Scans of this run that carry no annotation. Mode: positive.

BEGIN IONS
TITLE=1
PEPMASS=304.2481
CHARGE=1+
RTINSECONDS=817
53.0026 67
55.0547 112
69.0699 787
83.0858 35
111.1173 999
199.1685 158
END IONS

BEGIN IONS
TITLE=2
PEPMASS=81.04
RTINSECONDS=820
53.9977 251
54.0343 999
61.0099 44
END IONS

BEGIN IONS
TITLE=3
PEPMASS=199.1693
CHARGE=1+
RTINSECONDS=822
53.0026 85
55.0547 172
69.0700 999
71.0492 20
83.0858 24
111.1164 676
158.1549 33
END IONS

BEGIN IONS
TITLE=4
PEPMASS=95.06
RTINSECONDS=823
53.9977 999
54.0342 562
68.0496 116
95.0599 941
END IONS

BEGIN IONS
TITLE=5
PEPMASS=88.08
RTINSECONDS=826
53.0389 23
56.0724 20
60.0809 28
70.0650 999
71.0491 31
71.0685 30
END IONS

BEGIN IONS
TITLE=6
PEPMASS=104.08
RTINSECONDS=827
58.0655 454
62.0603 579
62.9820 999
87.0557 153
104.0821 662
END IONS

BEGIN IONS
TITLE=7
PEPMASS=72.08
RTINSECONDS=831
55.0547 219
56.0497 10
57.0578 108
72.0810 999
END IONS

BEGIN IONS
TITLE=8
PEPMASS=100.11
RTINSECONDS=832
55.0547 509
58.0290 62
72.0810 183
83.0851 190
100.1125 999
END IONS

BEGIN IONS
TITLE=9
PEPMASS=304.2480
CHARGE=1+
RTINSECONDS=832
53.0027 71
55.0547 112
69.0700 770
83.0850 21
111.1163 999
199.1682 109
END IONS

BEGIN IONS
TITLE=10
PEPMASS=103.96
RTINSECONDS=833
58.0656 810
62.0602 992
62.9820 999
87.0549 529
END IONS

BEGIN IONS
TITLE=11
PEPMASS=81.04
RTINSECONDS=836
53.9976 349
54.0343 999
74.0963 370
END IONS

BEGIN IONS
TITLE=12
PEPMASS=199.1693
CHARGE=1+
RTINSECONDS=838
53.0026 72
55.0548 163
69.0699 999
71.0491 24
83.0858 27
111.1174 679
END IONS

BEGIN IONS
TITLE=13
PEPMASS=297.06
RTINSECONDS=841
100.0241 117
117.0389 287
118.0348 80
119.0189 271
127.0247 62
128.9541 999
135.0498 240
140.0554 213
143.0195 101
145.0343 203
158.0662 192
161.0287 179
168.0513 74
171.0137 60
184.0461 330
189.0240 200
207.0631 60
210.0251 74
212.0401 117
227.8394 55
234.9187 63
274.0396 59
END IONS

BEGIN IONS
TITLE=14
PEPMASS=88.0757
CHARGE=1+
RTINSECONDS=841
53.0389 13
60.0814 15
70.0650 605
71.0491 22
71.0685 31
80.9182 15
88.0753 999
END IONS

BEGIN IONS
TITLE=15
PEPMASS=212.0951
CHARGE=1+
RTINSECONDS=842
53.0022 25
58.0652 192
59.0495 36
70.0649 8
72.0806 158
86.0967 7
88.0754 56
90.0914 86
123.0109 156
141.0210 7
168.0684 51
209.8348 6
212.0958 999
END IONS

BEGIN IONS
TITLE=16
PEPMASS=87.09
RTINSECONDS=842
53.0389 151
58.0655 46
69.0655 31
70.0650 999
87.0919 199
END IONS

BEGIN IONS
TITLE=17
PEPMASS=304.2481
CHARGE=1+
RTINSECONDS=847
53.0028 60
55.0548 123
69.0700 785
71.0492 21
83.0851 23
111.1164 999
199.1683 140
END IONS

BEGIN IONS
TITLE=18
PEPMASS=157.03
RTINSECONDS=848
56.9652 999
110.0717 58
111.0675 93
111.0742 513
116.0023 105
END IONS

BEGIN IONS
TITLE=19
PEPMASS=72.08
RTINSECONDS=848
55.0547 251
56.0497 10
57.0579 106
72.0810 999
END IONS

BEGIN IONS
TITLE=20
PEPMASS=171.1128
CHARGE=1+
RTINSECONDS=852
55.0546 104
57.0573 87
70.0654 23
72.0445 182
72.0809 24
83.0850 28
84.0641 25
84.0802 46
89.0706 84
108.0803 142
111.0919 93
113.1079 26
125.1076 999
171.1132 876
END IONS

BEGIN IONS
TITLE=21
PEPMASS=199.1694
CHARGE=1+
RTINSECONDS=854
53.0027 107
55.0547 164
69.0700 999
83.0850 22
111.1164 770
158.1529 24
END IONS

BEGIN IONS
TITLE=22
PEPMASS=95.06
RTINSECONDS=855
51.9151 34
53.9978 999
54.0343 511
68.0496 105
95.0598 786
END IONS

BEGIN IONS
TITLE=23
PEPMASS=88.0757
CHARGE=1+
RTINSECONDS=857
53.0389 18
60.0809 12
70.0649 561
71.0491 18
71.0684 19
88.0760 999
END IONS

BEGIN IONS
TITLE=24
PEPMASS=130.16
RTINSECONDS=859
51.9076 55
57.0700 167
66.9410 64
71.0605 116
74.0963 90
130.1585 999
END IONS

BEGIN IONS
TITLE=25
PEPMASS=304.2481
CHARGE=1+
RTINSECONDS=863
53.0026 70
55.0546 122
69.0698 743
83.0858 27
111.1171 999
164.9213 37
199.1680 123
END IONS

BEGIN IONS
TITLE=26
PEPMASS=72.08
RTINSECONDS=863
52.7968 16
53.0389 19
55.0547 390
56.0497 25
57.0575 163
57.4745 14
72.0810 999
END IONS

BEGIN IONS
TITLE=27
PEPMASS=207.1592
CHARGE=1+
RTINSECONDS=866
55.0546 78
57.0701 338
89.0595 999
101.0963 110
107.0708 60
124.0866 58
133.0858 212
151.0975 75
166.0729 53
END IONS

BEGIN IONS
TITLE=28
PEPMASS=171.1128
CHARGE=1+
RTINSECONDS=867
55.0546 84
57.0577 75
72.0445 216
84.0809 89
89.0706 91
108.0802 113
111.0919 71
125.1075 999
154.0866 20
171.1132 809
END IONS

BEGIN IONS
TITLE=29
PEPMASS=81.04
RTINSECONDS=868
52.0263 40
53.9976 239
54.0343 999
66.0436 44
END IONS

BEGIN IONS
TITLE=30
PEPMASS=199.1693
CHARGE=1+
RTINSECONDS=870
53.0026 78
55.0547 127
69.0700 999
83.0857 24
111.1164 719
END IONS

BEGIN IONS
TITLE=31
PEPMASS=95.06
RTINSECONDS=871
53.9978 999
54.0342 322
68.0496 111
92.9160 45
95.0601 719
END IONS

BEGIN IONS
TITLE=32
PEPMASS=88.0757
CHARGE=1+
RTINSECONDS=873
53.0389 16
70.0649 682
71.0491 31
71.0684 31
88.0753 999
END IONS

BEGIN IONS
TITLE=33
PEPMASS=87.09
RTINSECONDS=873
53.0389 58
58.0654 46
70.0649 999
87.0918 169
END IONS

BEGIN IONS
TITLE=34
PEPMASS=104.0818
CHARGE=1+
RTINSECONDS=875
58.0654 69
60.0557 55
62.0602 823
62.9818 19
69.0448 53
86.0709 21
87.0548 231
104.0821 999
END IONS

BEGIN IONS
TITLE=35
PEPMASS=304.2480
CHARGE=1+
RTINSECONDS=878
53.0027 70
55.0547 123
69.0700 736
83.0858 23
111.1164 999
199.1683 129
END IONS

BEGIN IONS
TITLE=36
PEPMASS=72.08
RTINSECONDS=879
55.0547 219
56.0497 12
57.0577 138
72.0810 999
END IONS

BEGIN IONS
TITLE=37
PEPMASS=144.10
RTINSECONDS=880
58.0655 50
72.0810 120
84.0809 130
107.1244 52
108.0857 57
144.1029 999
END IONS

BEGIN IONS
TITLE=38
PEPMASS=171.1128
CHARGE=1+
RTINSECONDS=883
55.0546 120
57.0573 125
72.0444 260
72.0810 44
84.0809 49
89.0707 161
100.1115 27
108.0804 103
111.0919 52
113.1080 29
119.9131 24
120.0914 27
125.1076 980
154.0867 60
171.1131 999
END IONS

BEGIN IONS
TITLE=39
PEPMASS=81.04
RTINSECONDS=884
53.9977 238
54.0342 999
74.9538 50
END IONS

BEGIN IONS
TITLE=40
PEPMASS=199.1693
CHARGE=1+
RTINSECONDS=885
53.0027 98
55.0546 197
69.0699 999
71.0492 21
83.0858 24
111.1173 613
158.1549 26
END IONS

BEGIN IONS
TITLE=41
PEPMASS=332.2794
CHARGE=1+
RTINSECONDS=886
74.0964 253
111.1175 159
116.0023 43
121.9666 261
123.9649 60
144.9268 70
144.9831 184
160.9010 125
199.1686 656
205.1541 549
207.1594 147
210.8998 45
211.1092 46
212.0955 999
212.8980 46
213.0985 63
214.0933 47
235.9123 45
250.0518 121
267.1711 105
287.2188 234
332.2769 42
END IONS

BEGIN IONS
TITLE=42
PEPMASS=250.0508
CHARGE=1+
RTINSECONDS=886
55.0183 57
58.9952 398
112.0218 332
140.0163 233
141.9245 57
160.9671 414
186.0209 999
204.0335 361
250.0538 520
END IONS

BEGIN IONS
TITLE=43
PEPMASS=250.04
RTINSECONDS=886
58.9952 479
72.0445 47
82.0286 77
112.0218 505
140.0162 112
154.0631 55
158.0267 195
160.9669 310
186.0210 999
186.8469 66
204.0332 510
247.2220 58
END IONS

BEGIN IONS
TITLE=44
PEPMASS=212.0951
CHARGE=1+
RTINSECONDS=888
53.0023 20
58.0652 146
59.0494 26
70.0649 15
72.0806 112
88.0753 29
90.0914 78
123.0108 117
141.0210 8
168.0682 56
212.0959 999
END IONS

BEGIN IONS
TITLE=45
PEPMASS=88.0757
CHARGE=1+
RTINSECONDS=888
53.0389 19
70.0650 600
71.0492 25
77.9867 13
88.0753 999
END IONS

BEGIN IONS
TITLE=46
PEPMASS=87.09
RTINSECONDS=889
53.0389 108
58.0655 83
70.0655 999
87.0919 175
END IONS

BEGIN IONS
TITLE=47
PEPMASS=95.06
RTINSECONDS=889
53.9978 999
54.0344 506
68.0496 211
95.0603 682
END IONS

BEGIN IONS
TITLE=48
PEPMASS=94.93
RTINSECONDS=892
53.9978 999
54.0343 571
56.9504 49
68.0496 139
94.9291 858
END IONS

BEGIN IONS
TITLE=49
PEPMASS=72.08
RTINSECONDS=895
55.0547 227
57.0578 130
58.7270 11
68.5766 11
72.0810 999
END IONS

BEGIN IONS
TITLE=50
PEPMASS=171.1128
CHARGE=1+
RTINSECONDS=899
55.0546 68
56.0497 20
57.0577 45
72.0444 190
83.0850 30
84.0809 46
89.0706 91
108.0804 113
111.0919 89
125.1075 999
142.0865 27
154.0866 26
171.1131 732
END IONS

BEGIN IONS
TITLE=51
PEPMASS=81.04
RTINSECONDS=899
53.9976 242
54.0342 999
74.9574 61
END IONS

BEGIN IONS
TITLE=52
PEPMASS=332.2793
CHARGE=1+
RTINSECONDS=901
74.0964 243
98.9838 50
111.1163 182
114.0668 72
121.9664 243
123.9648 157
144.9830 117
160.9009 65
176.8768 147
199.1683 690
200.1748 45
205.1541 280
207.1593 201
210.8997 49
212.0955 999
213.0984 129
250.0516 66
260.1983 231
267.1710 74
287.2204 264
304.2484 66
332.2766 50
END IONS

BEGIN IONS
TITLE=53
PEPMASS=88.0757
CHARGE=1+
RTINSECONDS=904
53.0389 27
69.0302 16
70.0650 572
71.0492 22
71.0685 19
88.0753 999
END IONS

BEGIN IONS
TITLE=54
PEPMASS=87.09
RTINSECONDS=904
53.0389 119
58.0655 50
70.0650 999
87.0918 176
END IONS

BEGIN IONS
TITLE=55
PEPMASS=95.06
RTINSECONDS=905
53.9977 999
54.0343 587
68.0496 131
95.0600 735
END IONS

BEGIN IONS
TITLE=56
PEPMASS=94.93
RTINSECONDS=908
53.9978 745
54.0343 461
68.0496 79
85.9340 42
94.9293 999
END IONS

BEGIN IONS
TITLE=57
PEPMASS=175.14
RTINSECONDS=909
60.0809 141
70.0649 999
116.0708 291
END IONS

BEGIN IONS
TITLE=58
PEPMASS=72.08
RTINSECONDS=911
53.0389 10
54.0417 11
55.0547 240
57.0577 116
72.0810 999
END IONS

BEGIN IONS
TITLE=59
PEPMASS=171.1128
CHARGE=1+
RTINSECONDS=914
55.0546 63
57.0573 27
72.0444 199
83.0858 30
84.0802 53
89.0707 148
104.9039 27
108.0815 98
111.0919 112
113.1068 33
125.1075 999
171.1132 994
END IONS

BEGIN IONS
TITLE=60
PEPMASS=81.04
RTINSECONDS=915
53.9976 424
54.0343 999
END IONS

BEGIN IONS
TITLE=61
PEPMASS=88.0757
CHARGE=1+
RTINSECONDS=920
53.0026 16
53.0388 14
60.0809 20
70.0654 595
71.0491 38
71.0684 38
88.0760 999
END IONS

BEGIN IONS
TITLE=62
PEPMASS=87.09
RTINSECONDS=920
53.0388 92
58.0654 53
70.0650 999
87.0918 140
END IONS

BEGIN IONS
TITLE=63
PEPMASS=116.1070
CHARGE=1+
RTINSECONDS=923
58.0656 429
59.0732 228
84.0809 12
116.1066 999
END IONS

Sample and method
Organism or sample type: Homo sapiens
Mass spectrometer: Q Exactive
This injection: extract: chloroform/methanol/water (1:3:1); method: pHILIC, Q Exactive, positive mode MS/MS; clinical group: resistant hypertension patients; material: urine; smoking: NonSmoker
Study: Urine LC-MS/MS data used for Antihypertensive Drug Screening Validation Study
